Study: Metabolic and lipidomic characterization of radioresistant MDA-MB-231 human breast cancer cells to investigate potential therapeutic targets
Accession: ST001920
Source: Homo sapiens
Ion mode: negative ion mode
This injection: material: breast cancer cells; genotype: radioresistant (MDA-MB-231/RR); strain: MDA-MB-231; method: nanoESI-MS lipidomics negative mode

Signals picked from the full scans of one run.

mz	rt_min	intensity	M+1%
560.2	1.75	3.7e3	-
1087.0	1.75	3.7e3	-
599.5	1.75	3.6e3	-
774.5	1.75	3.4e3	-
835.9	1.75	3.3e3	-
1014.6	1.75	3.2e3	72
593.6	1.75	5.4e3	-
630.1	1.75	5.0e3	-
1068.4	1.75	4.4e3	-
551.0	1.75	4.4e3	-
533.8	1.75	3.2e3	-
580.9	1.75	3.1e3	-
746.4	1.75	3.1e3	-
631.5	1.75	4.6e3	-
631.1	1.75	4.1e3	-
750.5	1.75	4.0e3	-
1042.6	1.75	3.8e3	-
883.6	1.75	3.6e3	-
1056.0	1.75	3.4e3	-
1063.6	1.75	3.4e3	-
722.5	1.75	3.3e3	-
1070.0	1.75	3.3e3	-
627.4	1.75	3.3e3	-
637.0	1.75	3.2e3	-
1067.9	1.75	5.2e3	-
1040.9	1.75	4.4e3	-
1037.6	1.75	3.6e3	-
1088.8	1.75	3.3e3	86
861.6	1.75	3.3e3	-
773.6	1.75	3.2e3	-
648.2	1.75	3.0e3	-
718.7	1.76	6.7e3	70
628.5	1.76	3.2e3	-
761.5	1.76	6.8e3	-
580.0	1.76	5.4e3	-
606.2	1.76	5.1e3	-
831.4	1.76	4.1e3	-
749.5	1.76	3.3e3	-
785.2	1.76	7.3e3	-
600.3	1.76	4.8e3	-
784.7	1.76	4.3e3	-
549.0	1.76	4.2e3	-
888.7	1.76	3.9e3	56
588.3	1.76	3.8e3	-
1095.7	1.76	3.7e3	-
776.6	1.76	3.2e3	-
628.2	1.76	3.0e3	-
1029.2	1.76	3.0e3	-
615.8	1.76	7.4e3	-
538.9	1.76	6.0e3	-
538.2	1.76	5.6e3	-
836.5	1.76	4.4e3	-
635.0	1.76	3.7e3	-
597.0	1.76	3.6e3	-
1089.6	1.76	3.4e3	94
1060.9	1.76	2.9e3	-
1040.8	1.76	4.0e3	-
1065.3	1.76	3.8e3	-
792.3	1.76	3.6e3	80
624.0	1.76	3.2e3	-
560.8	1.77	7.1e3	-
746.6	1.77	3.3e3	-
582.0	1.77	5.4e3	-
766.6	1.77	4.1e3	66
911.6	1.77	3.6e3	-
1012.5	1.77	3.5e3	78
812.6	1.77	2.9e3	-
568.1	1.77	6.8e3	-
835.6	1.77	5.0e3	-
593.4	1.77	4.3e3	-
805.2	1.77	3.2e3	-
886.6	1.77	7.4e3	-
592.4	1.77	5.7e3	-
758.2	1.77	5.2e3	-
595.7	1.77	4.4e3	-
835.7	1.77	5.5e3	-
580.1	1.77	5.3e3	-
618.0	1.77	4.1e3	53
721.6	1.77	3.7e3	-
622.0	1.77	3.2e3	-
830.9	1.77	3.0e3	-
614.0	1.78	5.5e3	-
534.6	1.78	4.9e3	-
1065.0	1.78	4.8e3	-
719.5	1.78	4.7e3	-
1063.3	1.78	4.5e3	-
630.8	1.78	4.3e3	-
791.6	1.78	3.1e3	-
639.1	1.78	3.0e3	-
596.3	1.78	6.9e3	-
761.8	1.78	5.2e3	-
615.2	1.78	5.0e3	-
1065.1	1.78	3.4e3	-
626.1	1.78	3.2e3	-
1029.5	1.78	3.2e3	-
1069.5	1.78	3.1e3	-
590.3	1.78	4.9e3	-
566.8	1.78	4.6e3	-
1066.7	1.78	4.2e3	-
641.0	1.78	3.9e3	-
